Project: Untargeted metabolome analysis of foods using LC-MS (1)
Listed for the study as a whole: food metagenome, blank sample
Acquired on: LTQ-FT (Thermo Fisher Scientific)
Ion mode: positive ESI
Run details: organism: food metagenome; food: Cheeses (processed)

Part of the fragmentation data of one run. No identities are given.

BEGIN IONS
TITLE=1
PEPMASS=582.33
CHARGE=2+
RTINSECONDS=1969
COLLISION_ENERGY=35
573.3212 100
916.5300 99
458.7881 72
532.5986 66
785.4642 61
516.5418 48
917.5749 48
731.4837 36
525.5914 35
564.4208 32
574.0129 30
247.0130 25
459.5536 24
898.4844 23
219.0970 22
732.5043 21
899.6099 20
788.5912 20
786.4410 19
770.5573 15
507.5718 15
902.5875 14
523.5587 14
689.4185 14
918.6758 14
466.9178 13
903.5407 11
533.5049 11
561.4569 11
565.3820 11
768.7040 10
900.6766 9
498.9104 9
771.5532 9
375.1880 9
517.2609 8
END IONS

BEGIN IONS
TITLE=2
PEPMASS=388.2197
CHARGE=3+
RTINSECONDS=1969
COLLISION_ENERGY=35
532.6370 100
459.0281 90
516.5663 61
373.1286 35
450.1436 15
247.0282 13
524.0669 12
459.9234 11
376.7122 10
367.2508 9
785.4866 9
219.0471 8
507.6380 8
533.5438 7
517.5278 6
525.5605 6
786.6206 5
344.8341 5
523.3226 4
508.4411 3
370.7823 3
436.0473 3
450.8894 2
335.7431 2
466.9106 2
373.9805 2
248.0077 2
END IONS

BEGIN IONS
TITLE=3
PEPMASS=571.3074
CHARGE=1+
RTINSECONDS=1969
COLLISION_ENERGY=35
230.0956 100
553.2160 17
231.1823 10
329.2284 9
554.3262 7
213.1823 5
END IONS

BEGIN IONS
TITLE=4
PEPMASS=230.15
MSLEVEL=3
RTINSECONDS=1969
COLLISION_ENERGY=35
213.0614 100
133.0564 26
212.2289 11
116.0054 10
69.9475 7
END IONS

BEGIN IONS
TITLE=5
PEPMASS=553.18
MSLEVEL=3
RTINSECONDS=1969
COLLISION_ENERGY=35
230.1593 100
213.2439 6
421.3070 4
491.0828 4
535.5649 3
212.0904 3
329.3265 2
END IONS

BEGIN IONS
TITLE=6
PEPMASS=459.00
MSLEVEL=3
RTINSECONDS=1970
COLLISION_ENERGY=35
450.2198 100
393.2715 85
384.5733 67
375.2271 42
435.8025 35
402.2602 28
407.0648 26
441.5827 23
451.0772 19
297.2083 19
376.0171 17
433.3407 16
443.4225 15
432.5837 15
394.0049 13
430.4346 12
361.9272 10
244.0875 10
317.2458 10
315.3900 9
436.7102 8
369.9666 8
186.0298 7
353.1417 7
402.8651 6
306.4046 6
357.2063 6
366.9283 6
346.2612 6
243.2344 5
325.2705 5
412.1937 4
196.9547 4
414.4185 4
339.8369 3
211.1907 3
END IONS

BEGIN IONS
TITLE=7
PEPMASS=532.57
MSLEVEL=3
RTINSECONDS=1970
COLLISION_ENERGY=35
467.0402 100
523.8425 76
430.4700 61
458.6415 44
509.5580 31
475.7886 21
476.5309 14
453.0243 14
450.0120 13
514.6027 11
422.2208 10
443.8293 10
343.3248 9
435.3754 9
500.8061 9
375.3857 8
474.3550 8
245.0175 7
333.2232 7
459.5692 7
412.7861 6
394.3716 6
450.8557 6
223.2042 5
506.4495 5
398.3414 5
418.4260 5
347.5376 5
197.0701 4
357.0971 4
243.2791 4
481.4507 4
373.8036 4
411.1925 4
243.8854 4
170.9574 4
END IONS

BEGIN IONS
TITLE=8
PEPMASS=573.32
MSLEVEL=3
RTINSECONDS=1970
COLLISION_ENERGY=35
450.3676 100
523.7979 72
516.8278 26
559.1646 25
339.5324 23
564.1149 23
524.6940 23
499.3427 23
451.2371 22
247.0787 19
560.9940 18
452.0807 14
566.7215 14
244.0077 12
438.9583 10
219.1857 10
543.4146 10
358.0191 9
526.7752 8
162.6494 8
472.9702 7
484.3228 6
556.4393 6
297.6546 6
326.2816 6
394.7659 5
528.8024 4
241.2442 4
245.2210 4
197.3176 3
507.4297 3
END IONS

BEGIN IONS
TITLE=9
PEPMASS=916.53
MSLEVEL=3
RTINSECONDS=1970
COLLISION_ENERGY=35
785.5168 100
899.7440 43
898.6625 42
524.5452 30
656.4794 30
602.4204 25
881.3524 24
542.4191 22
443.4803 17
731.3942 15
639.5478 13
713.8564 13
864.7270 13
767.5792 11
681.5144 10
768.4177 10
618.7382 8
472.4471 8
584.3409 7
750.4531 7
566.4586 6
696.4081 6
574.3493 5
638.8530 5
465.1788 5
803.8111 5
734.7454 4
582.5508 4
649.6612 4
788.5710 3
467.5403 3
522.6718 3
453.4719 3
557.3535 3
686.4375 3
549.4479 3
END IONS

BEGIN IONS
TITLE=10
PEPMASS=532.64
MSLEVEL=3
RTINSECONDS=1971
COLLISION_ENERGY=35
523.7812 100
458.5203 87
467.0942 82
430.5314 52
444.3338 24
524.5457 23
514.7960 20
462.3715 19
244.2005 17
435.5235 16
243.1326 13
509.5497 13
380.5956 10
476.1470 10
515.7396 10
440.4602 10
431.2148 8
449.0691 7
453.3805 7
483.0901 6
333.2155 5
433.1680 5
500.8619 5
463.2740 5
204.9015 5
358.0400 4
497.4043 4
441.0841 4
454.3253 4
467.7764 4
240.0298 4
197.0907 4
393.8828 4
357.2166 3
400.0577 3
403.8215 3
END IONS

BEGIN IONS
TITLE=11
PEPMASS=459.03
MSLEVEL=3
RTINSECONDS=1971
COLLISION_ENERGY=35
449.9891 100
435.9640 58
393.3975 43
406.7872 38
407.3883 20
450.7791 20
443.3855 19
441.2541 19
186.0917 17
375.7093 17
384.5757 14
297.2387 11
343.1577 11
427.1605 10
433.1825 10
244.3080 8
243.1283 8
451.5790 7
423.9669 7
361.6410 6
353.6176 6
432.0745 5
400.3587 5
402.4260 5
379.2573 5
324.8776 5
226.1512 5
332.9480 4
315.2175 4
425.4215 4
339.3786 3
436.8993 3
283.2906 3
362.3000 3
302.7481 3
216.2437 3
END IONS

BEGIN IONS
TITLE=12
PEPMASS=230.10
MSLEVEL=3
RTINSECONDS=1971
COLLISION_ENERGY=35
213.1073 100
132.9984 28
212.2341 17
116.0277 7
69.9733 5
115.2692 2
END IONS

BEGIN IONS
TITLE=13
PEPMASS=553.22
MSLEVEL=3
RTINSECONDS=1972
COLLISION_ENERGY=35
230.0916 100
329.2184 7
213.0020 4
421.3131 3
212.2834 2
END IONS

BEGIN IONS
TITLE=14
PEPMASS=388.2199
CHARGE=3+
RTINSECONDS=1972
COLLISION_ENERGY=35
459.0133 100
532.5762 87
516.3654 38
373.0678 29
516.9988 21
523.6830 20
450.0337 18
785.4517 14
367.2738 12
219.1539 9
247.0858 9
507.6107 9
525.5743 7
786.6126 6
376.4427 5
466.9818 4
132.0611 3
524.4374 3
344.5219 3
248.1983 3
573.4460 2
377.1879 2
450.9106 2
END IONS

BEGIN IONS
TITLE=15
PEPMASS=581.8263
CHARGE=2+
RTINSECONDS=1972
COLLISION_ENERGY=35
916.5682 100
573.3044 86
459.0409 83
532.3974 63
533.1389 47
516.5052 45
917.5493 41
785.5114 39
731.4525 36
788.5340 35
525.6502 33
564.4300 27
574.0257 24
246.9973 24
219.0570 19
507.6979 19
899.5594 19
559.1497 17
786.5082 17
466.9161 17
732.5799 17
902.5815 15
898.5038 15
565.1552 15
689.4427 14
918.6694 14
561.5839 13
602.4116 13
770.6228 11
789.5391 11
768.5246 10
859.5198 10
508.5927 9
932.4592 9
499.2021 9
787.5749 8
END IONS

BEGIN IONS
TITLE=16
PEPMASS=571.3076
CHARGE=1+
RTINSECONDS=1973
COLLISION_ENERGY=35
230.0890 100
553.2047 17
329.1694 10
231.1671 9
554.2488 7
213.0662 5
END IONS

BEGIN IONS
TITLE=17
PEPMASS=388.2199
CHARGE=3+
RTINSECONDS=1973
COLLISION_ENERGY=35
459.0255 100
532.4244 77
516.5780 69
533.1451 36
373.1769 29
523.6050 20
450.0454 15
247.0336 15
367.3361 13
219.1385 11
376.6278 11
507.5869 11
785.5378 9
459.9595 7
525.8504 5
524.5855 4
517.4288 4
450.9527 4
508.3681 4
436.0222 4
373.9836 4
345.1663 3
573.5953 3
932.7549 3
344.4782 3
248.1085 3
377.5185 3
786.6656 3
END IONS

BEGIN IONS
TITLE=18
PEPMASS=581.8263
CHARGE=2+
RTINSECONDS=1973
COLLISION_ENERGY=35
573.2833 100
458.9825 98
532.6066 96
916.5867 88
516.4943 69
785.5203 60
917.5508 38
731.4370 38
525.5248 37
564.6092 35
788.6039 27
786.5305 26
573.9769 24
247.0049 23
219.2026 20
507.8340 19
902.6109 19
898.6101 18
533.5881 18
899.5807 17
770.5939 16
732.5559 16
559.1409 15
789.6461 15
602.4535 14
574.6064 13
561.4072 12
859.5776 10
498.9651 10
918.5037 10
900.5479 9
526.4528 9
903.7353 9
244.0643 9
543.0074 9
768.5213 9
END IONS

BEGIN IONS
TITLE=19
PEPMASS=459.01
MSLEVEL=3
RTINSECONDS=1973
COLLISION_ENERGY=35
450.0807 100
441.3415 48
384.4869 45
407.0143 35
450.8940 27
436.0783 24
443.3719 23
393.3545 20
385.4153 17
353.2469 16
432.8747 15
402.7741 14
375.7049 13
356.5979 12
418.3094 11
243.0967 10
244.1752 8
376.6961 8
421.1719 7
197.0302 7
362.1079 7
169.0238 6
426.1540 6
214.1931 6
315.0391 5
132.2406 4
411.2215 4
373.1205 4
343.4265 4
326.1519 3
297.0506 3
395.4807 3
386.6778 3
185.9265 3
382.2201 3
381.2657 2
END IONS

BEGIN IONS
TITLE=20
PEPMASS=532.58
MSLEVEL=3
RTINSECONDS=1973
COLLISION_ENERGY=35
523.6539 100
466.9525 69
458.7220 38
430.5634 25
509.8150 13
449.1175 12
412.7568 11
463.4923 10
524.4737 9
457.7340 8
422.0140 8
501.1959 8
515.2499 7
444.8254 7
393.5353 7
476.1796 6
394.3267 6
343.2436 6
435.3383 5
353.7439 5
483.6656 5
443.9644 4
400.8600 4
478.2343 3
455.1617 3
244.2330 3
386.4341 3
186.1183 3
356.3975 3
197.1217 2
366.7587 2
511.5437 2
491.9070 2
440.3123 2
END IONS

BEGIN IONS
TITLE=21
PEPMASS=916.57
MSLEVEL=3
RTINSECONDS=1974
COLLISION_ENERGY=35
785.5422 100
898.6544 56
899.6575 48
542.4318 31
524.5117 24
881.5194 23
602.4866 20
767.4262 17
656.5700 17
768.6992 16
731.4899 10
863.6369 8
864.5469 8
582.3137 7
408.2382 6
414.1726 6
639.0419 6
593.9134 6
339.3213 5
750.5684 5
706.2144 5
740.3602 5
639.7151 5
282.2247 4
678.5166 4
436.3470 4
314.9742 4
769.5475 4
671.0248 4
449.2732 4
604.5809 4
443.2888 3
669.8362 3
657.4569 3
346.5679 3
732.7137 3
END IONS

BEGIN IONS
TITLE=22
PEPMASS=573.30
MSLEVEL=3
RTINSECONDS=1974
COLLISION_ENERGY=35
523.8636 100
564.5388 86
450.1978 67
524.4770 61
508.4743 47
247.0914 38
507.5047 35
450.9515 26
480.3320 25
439.3234 19
357.4844 15
384.4426 14
509.2360 14
529.3808 13
555.9359 13
298.0447 12
462.5151 11
219.2158 11
543.5405 11
286.3606 11
404.0031 10
499.0956 10
563.7554 9
325.3242 9
268.2844 7
453.1473 7
411.1740 6
394.7168 6
316.4067 5
559.2249 5
494.9688 5
514.7453 5
335.9428 5
550.1400 5
388.0452 5
339.3951 5
END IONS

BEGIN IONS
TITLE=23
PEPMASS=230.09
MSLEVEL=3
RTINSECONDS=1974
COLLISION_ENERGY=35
213.0803 100
132.9349 26
212.1845 14
69.9479 7
116.0659 4
195.1228 2
END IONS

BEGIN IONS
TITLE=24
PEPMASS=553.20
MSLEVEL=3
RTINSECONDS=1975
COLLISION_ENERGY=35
230.0917 100
END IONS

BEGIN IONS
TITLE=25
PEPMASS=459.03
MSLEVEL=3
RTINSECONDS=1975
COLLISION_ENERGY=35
450.2256 100
436.2133 41
393.4908 25
375.4531 21
451.1329 21
385.2047 20
402.4236 14
384.4278 14
243.0962 14
441.0797 14
443.4095 13
442.2920 13
427.1691 12
315.2285 11
185.8907 11
436.8975 10
406.7720 9
379.4853 8
356.3442 8
367.0925 8
362.0417 8
244.1113 7
297.3839 7
432.3720 7
169.0014 6
412.7741 5
320.2961 5
444.6160 4
352.6376 4
376.2564 4
348.1666 3
319.6076 3
339.8942 3
415.1306 3
423.1641 3
395.3940 3
END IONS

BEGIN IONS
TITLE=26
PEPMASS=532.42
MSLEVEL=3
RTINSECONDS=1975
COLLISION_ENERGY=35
466.8279 100
421.8571 66
515.1126 54
523.9130 54
467.4431 47
458.9839 42
458.3221 40
430.3414 37
475.9498 31
462.4631 29
463.4998 27
444.4166 23
449.2236 20
430.9650 19
411.8478 18
482.7940 17
242.8965 17
375.0879 16
260.9621 14
524.8667 14
394.4506 14
402.8578 13
450.5612 12
425.2595 12
244.0193 12
342.1906 8
504.2532 7
505.9345 6
245.2832 6
506.5838 6
461.0364 5
509.6180 4
196.9189 2
342.8786 2
END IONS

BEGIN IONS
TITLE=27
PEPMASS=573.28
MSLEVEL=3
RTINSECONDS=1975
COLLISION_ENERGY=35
523.7021 100
450.3941 77
564.7347 64
517.0540 32
458.3525 31
524.5875 24
443.5920 18
383.3896 17
385.7935 15
247.9295 10
555.9689 10
454.1055 10
219.1172 10
395.9088 8
339.4151 8
432.3873 6
544.4617 6
323.9179 6
439.4907 6
561.6025 6
485.9573 5
216.1387 5
507.4617 5
444.2235 5
547.2915 4
411.0757 4
550.2693 4
343.0560 4
506.7783 4
559.8051 4
242.6648 3
558.8215 3
186.2645 3
560.6055 3
279.2018 3
562.6988 2
END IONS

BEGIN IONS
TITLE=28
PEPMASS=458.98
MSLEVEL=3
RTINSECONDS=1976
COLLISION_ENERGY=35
450.4912 100
393.2932 24
243.6985 21
384.0080 18
376.3690 17
436.9369 16
443.2043 16
375.6263 15
366.8941 15
449.2828 10
423.7332 9
312.1377 8
436.2993 7
439.2361 7
393.9813 5
407.2546 5
226.0473 4
257.4718 4
358.2215 4
315.2368 4
421.0812 4
422.1103 3
141.4546 3
280.0801 3
409.1014 3
335.3749 3
444.7874 3
247.1966 2
311.2755 2
370.7079 2
435.6326 2
424.9717 2
END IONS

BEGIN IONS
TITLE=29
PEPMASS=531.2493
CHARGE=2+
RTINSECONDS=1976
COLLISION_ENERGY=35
482.4708 100
835.3662 79
522.4847 18
836.4507 17
737.3837 16
227.0200 8
473.6863 8
474.7621 7
199.1222 6
668.3027 6
817.4361 6
948.4260 6
738.5293 5
411.3977 5
850.5732 3
425.8301 3
654.4321 3
394.1989 3
818.3996 3
END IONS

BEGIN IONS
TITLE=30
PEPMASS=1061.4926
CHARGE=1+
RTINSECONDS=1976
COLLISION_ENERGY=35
963.5334 100
1043.4534 5
945.5667 4
817.4813 3
END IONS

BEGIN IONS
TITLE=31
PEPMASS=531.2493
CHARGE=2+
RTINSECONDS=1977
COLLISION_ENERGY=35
482.5356 100
835.4026 72
836.4138 21
522.5480 18
737.4100 12
227.0377 8
474.6826 7
817.4038 7
483.4575 6
473.6719 6
199.0401 5
948.4062 4
738.5240 4
411.4016 3
668.5302 3
818.4116 3
837.5040 3
651.4166 2
394.2634 2
END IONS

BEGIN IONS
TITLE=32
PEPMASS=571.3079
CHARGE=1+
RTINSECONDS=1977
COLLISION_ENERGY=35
230.0638 100
553.1769 19
329.1827 10
231.1394 8
213.1378 7
554.2551 6
END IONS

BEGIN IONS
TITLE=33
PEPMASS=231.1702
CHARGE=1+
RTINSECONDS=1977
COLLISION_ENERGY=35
71.8863 100
212.9909 77
185.0276 66
132.0477 65
203.1856 4
86.0113 4
END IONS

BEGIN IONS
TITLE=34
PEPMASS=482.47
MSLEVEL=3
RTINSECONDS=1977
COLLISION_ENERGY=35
425.9572 100
473.9531 67
439.7839 42
346.1977 37
227.1561 19
440.4958 17
369.4558 15
360.8042 14
411.3228 11
473.2497 10
346.8733 8
199.0929 7
310.3427 7
417.2567 5
464.5883 4
477.1873 4
452.2210 4
313.6941 3
412.2198 3
431.4854 3
292.1834 3
316.7425 2
383.2946 2
352.2348 2
END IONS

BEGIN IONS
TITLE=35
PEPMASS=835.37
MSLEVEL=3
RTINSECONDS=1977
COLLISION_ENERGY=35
737.4636 100
817.3643 17
719.3130 7
668.4846 2
END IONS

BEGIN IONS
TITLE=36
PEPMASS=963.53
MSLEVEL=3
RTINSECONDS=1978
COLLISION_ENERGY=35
945.5359 100
737.4615 92
720.4921 90
817.3873 73
668.4633 45
651.4418 39
799.3678 28
650.4385 27
835.4102 23
702.3714 22
933.6448 17
654.3613 15
703.4135 15
800.5300 14
719.6506 14
946.5950 12
704.4726 9
573.2661 9
522.3992 9
411.3406 9
504.2914 9
636.4272 9
919.4985 9
789.4731 9
553.3892 9
591.3325 8
685.4189 8
540.4004 8
632.4959 8
927.5974 8
686.5480 8
674.4092 7
410.0062 6
393.2700 5
684.3426 5
552.3916 5
END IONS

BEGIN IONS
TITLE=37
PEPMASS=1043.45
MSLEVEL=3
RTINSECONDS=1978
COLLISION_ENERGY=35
945.6027 100
799.6427 2
897.0270 2
END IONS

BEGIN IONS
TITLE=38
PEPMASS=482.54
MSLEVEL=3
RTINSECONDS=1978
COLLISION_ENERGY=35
425.9042 100
473.9300 89
439.7932 60
473.2592 24
346.4630 23
440.4940 20
411.3021 16
227.2640 16
369.2135 13
465.4633 11
360.8826 11
426.9294 5
451.4612 4
199.0605 3
460.7965 3
424.2978 3
459.4395 3
396.1286 3
228.2334 2
310.3171 2
417.2848 2
474.6862 2
147.1458 2
END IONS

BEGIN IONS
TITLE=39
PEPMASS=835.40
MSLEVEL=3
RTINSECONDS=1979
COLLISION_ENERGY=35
737.3959 100
817.3088 19
719.4225 5
720.6376 3
668.4955 3
701.8992 2
671.0938 2
END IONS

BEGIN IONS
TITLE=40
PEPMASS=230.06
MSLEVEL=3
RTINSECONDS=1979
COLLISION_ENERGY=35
213.0652 100
132.9394 22
212.2035 15
69.9557 10
115.9230 6
END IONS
